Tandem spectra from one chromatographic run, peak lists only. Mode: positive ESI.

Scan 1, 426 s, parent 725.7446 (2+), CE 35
1127.3308 (49), 1126.3250 (46), 980.2639 (67), 794.2020 (45), 725.7451 (604), 717.2404 (91), 716.7400 (97), 704.2484 (46), 703.7473 (84), 703.2457 (108), 694.7396 (44), 688.2402 (43), 681.7272 (44), 681.2255 (63), 673.7404 (43), 665.1611 (89), 646.2191 (54), 637.7054 (55), 624.2100 (53), 623.7079 (68), 550.1740 (56), 453.1183 (44), 240.1344 (44), 235.1078 (42), 178.2861 (49), 177.0870 (167), 121.0839 (74), 120.0806 (999)

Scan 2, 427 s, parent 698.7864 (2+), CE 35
1075.4277 (70), 928.3568 (50), 871.3345 (49), 870.3302 (52), 742.2910 (107), 741.2897 (132), 740.2861 (65), 682.2745 (49), 646.2604 (50), 612.2479 (54), 611.7509 (102), 498.2020 (73), 497.2007 (92), 383.1760 (47), 382.1731 (67), 325.1592 (64), 324.1558 (99), 240.1347 (116), 235.1081 (97), 230.0773 (50), 214.1187 (46), 207.1129 (69), 178.2886 (160), 178.0905 (126), 177.0870 (650), 159.0763 (64), 121.0839 (232), 120.0805 (999)

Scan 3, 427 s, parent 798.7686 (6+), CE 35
985.0347 (43), 984.7854 (104), 984.5345 (117), 984.2828 (115), 910.2944 (76), 874.2708 (51), 874.0720 (126), 873.8718 (413), 873.6711 (731), 873.4708 (999), 873.2701 (668), 873.0697 (263), 798.7672 (157), 787.8297 (44), 728.0609 (43), 473.2709 (45), 427.2549 (155), 399.2597 (85), 316.1324 (91), 314.1710 (254), 298.1219 (67), 243.1338 (245), 229.1005 (63), 215.1387 (96), 201.1054 (74), 153.1020 (58), 149.6126 (47), 129.1020 (68)

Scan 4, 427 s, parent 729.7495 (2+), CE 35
729.7449 (347), 721.2413 (76), 720.7405 (118), 712.2376 (234), 711.7379 (250), 711.2404 (87), 703.2331 (321), 702.7331 (460), 702.2355 (70), 694.2256 (202), 693.7277 (163), 689.2355 (67), 688.7374 (83), 685.2204 (98), 679.7303 (71), 676.7207 (172), 676.2192 (331), 667.7144 (141), 667.2148 (296), 658.7065 (100), 655.1572 (67), 637.1480 (61), 382.1712 (59), 240.1341 (94), 217.0966 (86), 178.2897 (186), 177.0864 (73), 120.0803 (999)

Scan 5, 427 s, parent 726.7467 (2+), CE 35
1129.3368 (36), 982.2687 (40), 726.7465 (965), 718.7341 (61), 718.2356 (129), 717.7397 (115), 717.2405 (144), 704.7504 (37), 704.2477 (41), 682.7191 (39), 682.2215 (90), 681.7283 (44), 667.1591 (61), 665.1606 (50), 638.7061 (47), 638.2046 (48), 324.1545 (41), 240.1344 (40), 235.1071 (53), 207.1122 (60), 177.0865 (253), 149.6301 (65), 149.6203 (96), 149.6098 (121), 149.6001 (73), 121.0836 (134), 120.0803 (999), 103.0538 (45)

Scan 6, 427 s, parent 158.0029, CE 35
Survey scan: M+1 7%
148.0181 (25), 134.9719 (16), 130.0076 (16), 129.9646 (14), 125.0021 (273), 120.0233 (79), 116.9658 (30), 116.9615 (26), 106.9916 (258), 102.0909 (16), 102.0127 (33), 97.0073 (999), 95.0853 (33), 93.9456 (38), 80.9446 (23), 78.9967 (438), 75.9351 (71), 75.0258 (20), 74.9373 (29), 70.0649 (33), 60.9862 (102), 57.0699 (17), 56.9646 (28), 55.9342 (14), 55.0541 (13), 46.0286 (17), 43.0177 (26), 41.0385 (15)

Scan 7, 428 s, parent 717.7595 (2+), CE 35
1084.3789 (78), 1008.6332 (68), 879.7882 (78), 877.3204 (75), 719.2613 (999), 709.7509 (111), 709.2530 (105), 683.7421 (92), 683.2424 (237), 682.7410 (393), 674.2310 (87), 659.7394 (87), 630.2178 (89), 616.7191 (102), 616.2216 (91), 542.6895 (103), 527.6810 (79), 483.1500 (88), 482.6532 (104), 470.6686 (100), 470.1638 (78), 469.6631 (121), 437.1471 (78), 240.1338 (85), 178.2881 (208), 177.0867 (77), 121.0838 (70), 120.0803 (809)

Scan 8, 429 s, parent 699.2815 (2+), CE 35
1075.4104 (41), 1074.4099 (90), 1073.4225 (40), 927.3393 (87), 870.3162 (66), 741.2740 (136), 740.2872 (66), 723.2617 (45), 612.2287 (44), 611.2436 (49), 498.1865 (48), 497.2006 (88), 382.1735 (57), 345.1043 (47), 337.1512 (65), 324.1559 (147), 268.1292 (65), 244.0932 (47), 240.1346 (134), 235.1079 (113), 207.1127 (78), 185.0556 (43), 178.2881 (81), 178.0906 (44), 177.0870 (760), 159.0762 (79), 121.0839 (69), 120.0805 (999)

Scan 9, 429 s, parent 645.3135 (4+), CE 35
970.4645 (122), 969.4619 (248), 861.9318 (107), 857.3796 (157), 856.3779 (411), 838.3674 (154), 806.8957 (110), 806.3926 (566), 805.8917 (983), 805.3904 (995), 740.8730 (373), 740.3713 (747), 739.8701 (999), 730.8649 (113), 676.3506 (106), 675.8502 (265), 675.3483 (403), 648.3049 (110), 641.2955 (110), 619.3083 (138), 618.8063 (213), 561.2725 (171), 485.7358 (125), 485.2346 (223), 427.1563 (139), 340.1241 (110), 261.0895 (131), 110.0707 (118)

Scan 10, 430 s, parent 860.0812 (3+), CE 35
1121.0630 (69), 1120.5604 (151), 1120.0583 (118), 1111.5520 (26), 1077.5452 (48), 1077.0446 (101), 1076.5435 (95), 1021.0035 (60), 1020.5027 (128), 1020.0018 (107), 969.9803 (48), 969.4731 (42), 967.4218 (25), 860.0810 (999), 854.7459 (62), 854.4117 (60), 854.0773 (39), 795.3740 (45), 793.0620 (41), 427.1565 (47), 409.1454 (35), 340.1245 (59), 322.1141 (44), 304.1041 (41), 225.0980 (56), 178.2862 (69), 175.1185 (29), 110.0708 (171)

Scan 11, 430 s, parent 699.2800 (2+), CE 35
1075.4030 (92), 928.3364 (95), 927.3317 (55), 871.3152 (67), 742.2716 (110), 741.2714 (114), 655.2586 (62), 480.1735 (42), 345.1031 (58), 338.1523 (44), 337.1504 (68), 325.1591 (48), 324.1543 (111), 306.1453 (46), 268.1279 (43), 244.0921 (61), 241.1369 (50), 240.1339 (155), 235.1073 (130), 231.0614 (45), 207.1130 (64), 178.2893 (335), 178.0900 (113), 177.0866 (844), 159.0760 (60), 131.0811 (44), 121.0837 (189), 120.0803 (999)

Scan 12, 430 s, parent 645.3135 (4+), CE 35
970.4614 (135), 969.4622 (239), 861.9313 (141), 857.3779 (142), 856.3777 (422), 838.3651 (129), 806.8915 (143), 806.3918 (564), 805.8904 (681), 805.3895 (999), 795.3719 (142), 741.3745 (124), 740.8719 (310), 740.3712 (525), 739.8699 (903), 675.8481 (225), 675.3486 (416), 648.3042 (140), 618.8061 (204), 562.2679 (144), 561.2728 (167), 537.2625 (158), 485.2352 (181), 261.0894 (132), 149.6278 (142), 149.6178 (215), 149.6076 (201), 110.0709 (125)

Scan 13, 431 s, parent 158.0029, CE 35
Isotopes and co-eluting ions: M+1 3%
130.0074 (32), 125.0022 (196), 112.0755 (21), 106.9916 (426), 102.0910 (27), 98.9552 (21), 97.0073 (818), 95.0854 (22), 93.9457 (39), 80.9448 (31), 78.9967 (999), 75.9351 (107), 75.0549 (30), 75.0258 (28), 74.9374 (46), 70.0648 (50), 69.0697 (30), 67.0540 (31), 63.0020 (39), 60.9862 (193), 60.0440 (20), 58.0651 (23), 57.0698 (22), 55.9342 (29), 55.0541 (42), 46.0287 (26), 43.0177 (40), 41.0385 (32)

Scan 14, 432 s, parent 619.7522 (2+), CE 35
927.3494 (34), 926.3454 (47), 909.3207 (29), 869.3221 (23), 852.3005 (19), 741.2830 (26), 740.2824 (101), 723.2542 (23), 722.2714 (18), 611.2396 (46), 594.2153 (19), 497.1978 (61), 382.1711 (38), 354.1757 (17), 337.1495 (36), 313.1542 (49), 268.1287 (26), 240.1338 (65), 230.0766 (33), 212.0655 (18), 205.0969 (16), 177.1017 (56), 167.0890 (43), 166.0857 (552), 121.0836 (54), 120.0803 (999), 103.0538 (26), 102.0546 (16)

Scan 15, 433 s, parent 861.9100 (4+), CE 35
1061.4932 (226), 1061.1604 (550), 1060.8269 (712), 1060.4927 (288), 1058.9937 (111), 1017.8156 (85), 999.1390 (204), 998.8052 (159), 961.4440 (137), 961.1108 (212), 960.7778 (144), 885.4139 (95), 885.0795 (312), 879.0775 (98), 856.0681 (128), 832.6396 (160), 807.0481 (140), 795.8719 (187), 763.6124 (105), 706.6658 (104), 643.3067 (92), 531.2498 (82), 457.7122 (87), 265.1538 (437), 229.0999 (82), 201.1052 (98), 178.2883 (85), 120.0803 (999)

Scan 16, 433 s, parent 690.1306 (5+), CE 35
1061.4984 (53), 1061.1603 (56), 1059.4958 (50), 961.4443 (58), 961.1086 (46), 885.7470 (46), 885.0781 (71), 879.4138 (63), 807.3837 (67), 807.0430 (89), 806.7090 (93), 795.8754 (46), 763.6116 (63), 758.0225 (64), 757.6887 (63), 662.7925 (47), 662.2946 (96), 605.2814 (55), 604.7794 (46), 531.2502 (64), 457.7142 (80), 422.1949 (74), 322.1570 (57), 265.1540 (133), 229.1015 (49), 121.0836 (77), 120.0803 (999), 118.0858 (114)

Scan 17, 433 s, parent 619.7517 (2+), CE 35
927.3486 (44), 926.3443 (23), 910.3230 (28), 870.3273 (21), 742.2861 (26), 741.2853 (69), 740.2825 (56), 723.2687 (19), 612.2415 (24), 611.2408 (24), 498.2000 (35), 497.1977 (42), 382.1711 (31), 337.1501 (25), 314.1575 (24), 313.1541 (42), 268.1284 (23), 244.0923 (20), 240.1338 (50), 230.0765 (23), 178.2930 (22), 177.1019 (59), 167.0891 (116), 166.0857 (535), 121.0836 (183), 120.0803 (999), 103.0538 (21), 102.0545 (23)

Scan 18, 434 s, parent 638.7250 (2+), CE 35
649.1873 (24), 638.7240 (999), 630.2125 (39), 565.6906 (58), 565.1897 (117), 556.6827 (17), 556.1835 (19), 542.6861 (16), 542.1880 (26), 492.1559 (27), 491.6555 (62), 483.1476 (36), 482.6505 (58), 454.1401 (30), 448.1414 (19), 440.1420 (28), 437.1457 (19), 431.6301 (16), 389.6180 (17), 375.6211 (30), 325.0971 (45), 311.1005 (21), 166.0856 (20), 149.6285 (20), 149.6188 (35), 149.6084 (32), 149.5986 (20), 120.0803 (250)

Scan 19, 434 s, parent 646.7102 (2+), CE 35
980.2627 (55), 665.1602 (77), 646.7100 (612), 624.7120 (46), 624.2108 (113), 602.2076 (50), 564.1743 (54), 551.1769 (102), 550.6750 (240), 550.1735 (472), 490.6355 (81), 453.1179 (85), 436.0898 (62), 381.0115 (41), 339.0744 (57), 333.0844 (85), 285.0645 (74), 283.9968 (41), 252.1374 (97), 178.2879 (284), 177.1020 (51), 166.0857 (221), 131.0487 (163), 122.0962 (51), 121.0839 (56), 120.0803 (999), 105.0695 (57), 104.0616 (99)

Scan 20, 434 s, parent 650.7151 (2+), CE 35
1117.3364 (38), 988.2717 (34), 970.2666 (31), 766.1898 (24), 650.7116 (146), 642.2078 (56), 641.7090 (48), 637.1447 (35), 633.2084 (32), 624.1909 (29), 619.1394 (26), 568.6755 (25), 554.1761 (27), 485.6339 (23), 368.7991 (22), 178.2862 (33), 177.1015 (34), 166.0857 (220), 149.6502 (30), 149.6415 (23), 149.6325 (52), 149.6227 (95), 149.6124 (139), 149.6025 (83), 149.5929 (49), 149.5836 (24), 121.0836 (51), 120.0803 (999)

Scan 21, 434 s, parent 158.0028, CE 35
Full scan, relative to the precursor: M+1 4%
130.0079 (19), 125.0022 (216), 116.9618 (30), 106.9916 (619), 102.0127 (33), 98.1057 (18), 97.0072 (845), 95.0855 (43), 93.9457 (26), 93.0364 (39), 81.0694 (22), 80.9448 (20), 78.9967 (999), 75.9351 (124), 75.0260 (39), 74.9374 (52), 70.0648 (40), 67.0539 (34), 63.0020 (50), 60.9862 (204), 58.0649 (45), 57.0697 (36), 56.9646 (43), 53.9031 (20), 43.0721 (24), 43.0177 (30), 42.0337 (36), 41.0384 (65)

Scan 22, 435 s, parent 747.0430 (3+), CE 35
1021.5057 (136), 1021.0007 (564), 1020.5003 (828), 1019.9995 (808), 970.4788 (267), 969.9766 (293), 969.4750 (463), 967.4201 (133), 919.9518 (193), 919.4547 (303), 918.9509 (287), 862.9323 (132), 862.4308 (231), 861.9315 (214), 806.3911 (359), 805.8899 (718), 805.3892 (600), 795.3731 (198), 747.0408 (302), 741.7055 (385), 741.3713 (581), 741.0379 (300), 740.3738 (156), 681.0037 (136), 680.6699 (190), 675.8490 (146), 201.1227 (328), 173.1280 (999)

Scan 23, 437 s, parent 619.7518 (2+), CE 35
926.3500 (45), 909.3060 (42), 852.3026 (39), 765.5755 (44), 740.2816 (79), 611.2445 (44), 575.9588 (40), 497.1992 (43), 341.8181 (36), 332.1285 (49), 313.1545 (55), 240.1343 (88), 222.1323 (37), 178.2914 (47), 178.2836 (37), 177.1018 (72), 167.0895 (39), 166.0857 (595), 149.6510 (61), 149.6415 (49), 149.6329 (106), 149.6234 (178), 149.6135 (242), 149.6031 (174), 149.5936 (87), 149.5851 (51), 149.5760 (37), 120.0803 (999)

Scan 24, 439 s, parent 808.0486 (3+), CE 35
1146.0391 (668), 1145.5393 (622), 1089.0201 (698), 1088.5189 (898), 1080.0148 (329), 1079.5140 (322), 1053.5022 (338), 1053.0001 (445), 1043.9961 (315), 1009.9863 (447), 1009.4850 (607), 966.4700 (583), 965.9688 (999), 892.9359 (395), 892.4344 (654), 806.4114 (628), 802.7070 (409), 802.3750 (590), 802.0438 (303), 522.2302 (277), 427.1568 (427), 409.1466 (308), 340.1247 (370), 322.1143 (284), 247.1034 (651), 230.0771 (357), 133.0605 (625), 110.0710 (557)

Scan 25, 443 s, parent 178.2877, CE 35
173.1113 (285), 133.1010 (354), 116.9659 (308), 114.9711 (686), 91.0541 (808), 81.9035 (263), 73.0282 (490), 63.9421 (461), 62.0456 (327), 55.9342 (999), 44.0675 (262), 43.0177 (966)

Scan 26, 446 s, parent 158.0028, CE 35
130.0074 (26), 129.9680 (22), 125.0021 (322), 120.0233 (108), 118.1203 (19), 116.9662 (23), 116.9618 (24), 106.9916 (244), 102.0127 (38), 97.0073 (999), 95.0853 (46), 93.9457 (23), 93.0362 (29), 78.9967 (419), 75.9351 (90), 74.9374 (51), 70.0648 (50), 64.0747 (18), 60.9862 (86), 57.0697 (23), 56.9646 (17), 56.0494 (16), 55.0541 (24), 46.0285 (24), 43.0541 (17), 43.0178 (26), 41.0385 (35)

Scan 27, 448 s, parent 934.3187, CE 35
932.0812 (634), 931.6172 (566), 931.4986 (666), 893.2476 (590), 802.7596 (723), 802.4248 (968), 802.0900 (726), 749.8424 (525), 739.4090 (544), 682.3664 (525), 237.1346 (574), 178.2896 (719), 136.0754 (999), 120.0805 (603)

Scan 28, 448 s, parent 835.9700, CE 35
834.1240 (515), 832.4434 (445), 825.6477 (501), 802.7537 (575), 802.4207 (843), 802.0870 (783), 795.6511 (493), 738.9053 (544), 714.3864 (569), 714.0533 (999), 713.7202 (563), 682.8655 (580), 682.3635 (740), 671.7009 (467), 671.3678 (771), 671.0321 (698), 626.8345 (762), 626.5840 (664), 178.2943 (534), 178.2842 (883), 136.0753 (761)

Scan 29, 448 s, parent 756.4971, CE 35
754.8667 (571), 750.3448 (455), 749.8401 (423), 739.4036 (496), 739.2535 (392), 739.1080 (687), 739.0359 (483), 738.9006 (701), 714.3871 (628), 714.0528 (888), 713.7184 (468), 708.3790 (522), 682.8645 (583), 682.3639 (488), 671.7020 (533), 671.3668 (891), 671.0333 (999), 647.3532 (545), 512.7684 (626), 178.2931 (684), 178.2832 (627), 136.0752 (769)

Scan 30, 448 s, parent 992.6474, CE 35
992.6442 (999), 990.3968 (405), 990.0969 (337), 989.7654 (395), 989.0208 (319), 986.6419 (365), 940.3165 (506), 940.2244 (571), 940.1310 (404), 136.0752 (368)

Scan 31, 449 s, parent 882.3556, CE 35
882.3627 (999), 880.4622 (230), 880.1862 (242), 880.0745 (265), 879.0672 (263), 878.9163 (419), 877.9004 (257), 877.4005 (243), 877.0202 (245), 862.2052 (360), 862.1218 (227), 862.0394 (340), 861.7881 (233), 802.7572 (239), 802.4197 (502), 802.0863 (390), 627.3350 (214), 178.2867 (985), 136.0751 (228)

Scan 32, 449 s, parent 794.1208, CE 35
794.1132 (490), 792.3206 (507), 791.9146 (426), 791.2612 (418), 738.9037 (557), 714.3851 (403), 714.0522 (444), 671.3657 (553), 671.0317 (562), 626.8344 (538), 624.0081 (521), 178.2928 (999), 178.2830 (672), 136.0752 (741)

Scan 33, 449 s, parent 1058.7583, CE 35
1058.7540 (999), 1056.2094 (126), 1056.0966 (126), 1055.5513 (127), 1055.2991 (154), 1055.0825 (113), 1054.8878 (181), 1054.7639 (130), 1054.5294 (149), 1053.6804 (172), 1053.5533 (211), 1053.2483 (151), 1053.0588 (188), 1052.6888 (108), 1050.6163 (123), 1046.6699 (130), 1034.2513 (168), 1034.1395 (180), 1033.8461 (117), 811.7802 (132), 802.4222 (103), 178.2879 (699), 136.0751 (106)

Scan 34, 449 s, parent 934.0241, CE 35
932.0688 (148), 931.7874 (233), 930.8384 (233), 930.3686 (158), 927.2662 (219), 802.0862 (150), 178.2891 (999)

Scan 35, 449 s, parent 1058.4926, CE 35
1058.4908 (884), 1056.8141 (424), 1056.1226 (255), 1055.2262 (315), 1055.0066 (288), 1054.8403 (266), 1053.8809 (584), 1052.9558 (269), 1051.8674 (297), 1034.3440 (317), 1034.2452 (297), 1034.1473 (277), 1034.0450 (425), 919.9814 (265), 919.8110 (264), 892.9880 (232), 891.4682 (286), 178.2944 (450), 178.2845 (999)

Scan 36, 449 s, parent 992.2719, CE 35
992.2710 (294), 990.4589 (313), 990.1413 (672), 989.7058 (292), 989.5119 (203), 985.5897 (204), 949.3193 (236), 940.4971 (222), 940.1364 (203), 178.2883 (999)

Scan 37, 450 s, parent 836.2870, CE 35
836.2863 (772), 833.6947 (578), 833.5941 (581), 803.0901 (494), 802.7545 (748), 802.4207 (999), 802.0869 (641), 796.1134 (549), 795.6531 (585), 738.9031 (556), 714.0527 (602), 713.7189 (654), 682.8635 (592), 682.3637 (563), 671.3659 (718), 671.0335 (568), 178.2883 (734), 136.0751 (636)

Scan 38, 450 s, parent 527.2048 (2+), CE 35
701.3358 (46), 683.3253 (24), 614.2928 (54), 547.2337 (25), 546.2307 (97), 460.2706 (33), 439.6895 (372), 439.1880 (835), 430.1827 (38), 406.2233 (23), 392.2080 (47), 351.6733 (363), 351.1719 (999), 344.1454 (24), 342.6681 (306), 342.1667 (822), 314.1357 (46), 308.6371 (161), 308.1357 (526), 307.6507 (28), 274.1206 (24), 273.6191 (83), 194.5919 (34), 188.5919 (57), 175.5842 (35), 127.0351 (179), 113.0231 (28), 85.0282 (43)

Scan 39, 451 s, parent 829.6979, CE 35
829.6983 (999), 827.9475 (15), 827.8235 (28), 827.6978 (48), 827.5733 (41), 827.4479 (44), 827.3232 (31), 827.1969 (15), 824.4442 (15), 824.1945 (15), 824.0707 (12), 822.4424 (13), 817.4437 (17), 817.3188 (41), 817.1928 (48), 817.0677 (52), 816.9428 (54), 816.8186 (27), 816.6930 (17), 816.5677 (19), 814.9413 (12), 314.1346 (13), 213.0867 (19), 187.1075 (20), 171.1125 (11), 129.1020 (50), 120.0805 (20)

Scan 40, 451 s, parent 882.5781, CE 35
880.6849 (462), 880.4591 (311), 880.2326 (346), 880.0095 (420), 879.5338 (508), 878.0198 (389), 862.2917 (312), 861.9573 (451), 861.8718 (410), 802.7554 (580), 802.0841 (365), 738.9051 (347), 149.6324 (403), 149.6233 (729), 149.6129 (999), 149.6029 (659), 136.0753 (396)

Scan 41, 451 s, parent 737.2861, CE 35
737.2879 (999), 735.7305 (392), 735.6186 (317), 735.5070 (276), 735.3973 (102), 734.1711 (83), 732.9501 (102), 732.7283 (79), 732.6171 (130), 726.8387 (157), 726.7271 (197), 726.6161 (362), 726.5034 (370), 726.3923 (394), 726.2813 (293), 726.1715 (173), 726.0591 (140), 725.8358 (82), 213.0863 (129), 187.1073 (156), 178.2912 (127), 171.1123 (98), 129.1018 (311), 120.0804 (172)

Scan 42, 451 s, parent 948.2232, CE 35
948.2224 (999), 946.2195 (33), 946.0809 (30), 945.9374 (42), 945.7929 (61), 945.6540 (32), 945.5071 (69), 945.3643 (32), 942.0764 (28), 941.9349 (24), 941.7878 (25), 941.6472 (27), 941.5076 (22), 934.0752 (33), 933.9320 (55), 933.7888 (53), 933.6462 (72), 933.5027 (53), 933.3616 (38), 933.2165 (34), 933.0745 (31), 314.1343 (33), 213.0865 (39), 171.1124 (22), 129.1018 (94), 120.0804 (23)

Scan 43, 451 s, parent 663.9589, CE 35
663.9563 (999), 662.4561 (50), 662.3567 (50), 662.2567 (65), 662.1552 (46), 662.0549 (30), 661.9542 (28), 659.7537 (20), 659.5534 (16), 659.4506 (20), 658.0510 (17), 656.6508 (17), 654.2526 (19), 654.1528 (47), 654.0524 (48), 653.9508 (67), 653.8516 (65), 653.7514 (40), 653.6508 (34), 639.3513 (15), 213.0857 (15), 187.1067 (25), 129.1014 (38), 120.0800 (33)

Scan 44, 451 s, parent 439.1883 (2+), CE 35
614.2922 (34), 547.2328 (24), 546.2296 (71), 460.2699 (32), 439.1884 (125), 406.2222 (19), 392.2072 (55), 370.1601 (18), 351.6728 (392), 351.1714 (999), 344.1448 (31), 342.6676 (228), 342.1662 (547), 338.1606 (23), 314.1353 (44), 308.6368 (149), 308.1352 (426), 307.6501 (19), 274.1204 (26), 273.6187 (78), 264.6134 (19), 194.5916 (56), 188.5918 (71), 178.2922 (31), 175.5840 (60), 127.0351 (267), 113.0231 (26), 85.0282 (41)

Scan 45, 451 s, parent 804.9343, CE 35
804.9382 (999), 803.0628 (23), 802.9388 (40), 802.8122 (35), 802.6863 (24), 802.5613 (22), 799.5613 (11), 799.3096 (16), 797.8074 (16), 778.4271 (11), 778.3011 (13), 778.1756 (14), 778.0516 (14), 215.1026 (27), 187.1078 (131), 129.1021 (49), 120.0806 (22)

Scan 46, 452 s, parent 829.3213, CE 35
829.3224 (490), 827.6942 (832), 827.5708 (688), 827.4449 (608), 827.3187 (539), 824.5687 (212), 824.4407 (275), 824.3190 (253), 824.1913 (316), 824.0687 (257), 817.4418 (362), 817.3164 (599), 817.1906 (999), 817.0648 (820), 816.9402 (573), 816.8163 (554), 816.6891 (216), 816.4416 (382), 213.0864 (378), 187.1073 (388), 178.2876 (395), 171.1123 (212), 129.1018 (987), 120.0803 (385)

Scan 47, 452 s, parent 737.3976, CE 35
737.3986 (999), 735.8407 (146), 735.7289 (146), 735.6193 (101), 735.5069 (73), 735.3958 (58), 732.9523 (55), 732.8389 (52), 732.7236 (50), 732.6152 (35), 731.1690 (33), 730.8364 (33), 726.7266 (59), 726.6168 (103), 726.5039 (169), 726.3926 (162), 726.2806 (122), 726.1705 (94), 725.9479 (38), 725.8380 (36), 213.0863 (37), 187.1073 (62), 178.2870 (63), 129.1018 (110), 120.0803 (60)

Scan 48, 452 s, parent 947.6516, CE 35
946.0781 (402), 945.9330 (473), 945.7910 (472), 945.6499 (851), 945.5033 (377), 945.3635 (341), 941.6445 (256), 939.5001 (256), 934.2163 (310), 933.9306 (532), 933.7883 (568), 933.6443 (687), 933.5007 (661), 933.3586 (419), 933.0712 (282), 916.6418 (309), 314.1343 (310), 240.1337 (239), 213.0863 (449), 178.2861 (559), 171.1123 (292), 129.1018 (999), 120.0803 (257)

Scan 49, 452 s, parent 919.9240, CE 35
919.9278 (999), 917.7789 (23), 917.6389 (28), 917.5007 (37), 917.3527 (19), 917.2133 (21), 917.0696 (19), 915.4957 (19), 904.9253 (31), 889.4820 (18), 889.3441 (22), 889.2014 (23), 889.0557 (27), 888.4884 (19), 228.0982 (18), 215.1026 (37), 187.1077 (163), 129.1020 (75), 120.0805 (25)

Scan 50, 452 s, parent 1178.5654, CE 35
1178.5653 (396), 1142.4299 (158), 1142.3027 (213), 1142.1770 (222), 1142.0526 (166), 1141.9269 (148), 1122.1724 (185), 1122.0476 (245), 1121.9220 (297), 1121.7959 (286), 1121.6687 (142), 1097.5946 (247), 292.1031 (368), 274.0923 (999), 217.0820 (166), 204.0866 (390), 186.0762 (297), 144.0655 (164), 138.0549 (166), 126.0549 (213)

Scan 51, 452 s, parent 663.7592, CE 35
663.7590 (999), 662.2560 (147), 662.1555 (115), 662.0588 (107), 659.7555 (47), 659.6544 (86), 659.5566 (39), 659.3566 (59), 658.3518 (50), 654.8546 (38), 654.1542 (127), 654.0536 (129), 653.9537 (184), 653.8533 (111), 653.7535 (87), 653.6511 (58), 653.4548 (45), 639.4996 (70), 187.1074 (82), 178.2881 (147), 129.1018 (82), 120.0803 (78)

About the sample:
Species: Homo sapiens
Acquired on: Thermo Orbitrap Fusion Lumos Tribrid
Time: day 28 after CAR T infusion
Material: bone marrow serum
Clinical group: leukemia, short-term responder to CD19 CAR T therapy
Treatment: CD19 CAR T cell therapy
Method: reversed-phase positive
Sample: outcome: Short term responders
Dataset: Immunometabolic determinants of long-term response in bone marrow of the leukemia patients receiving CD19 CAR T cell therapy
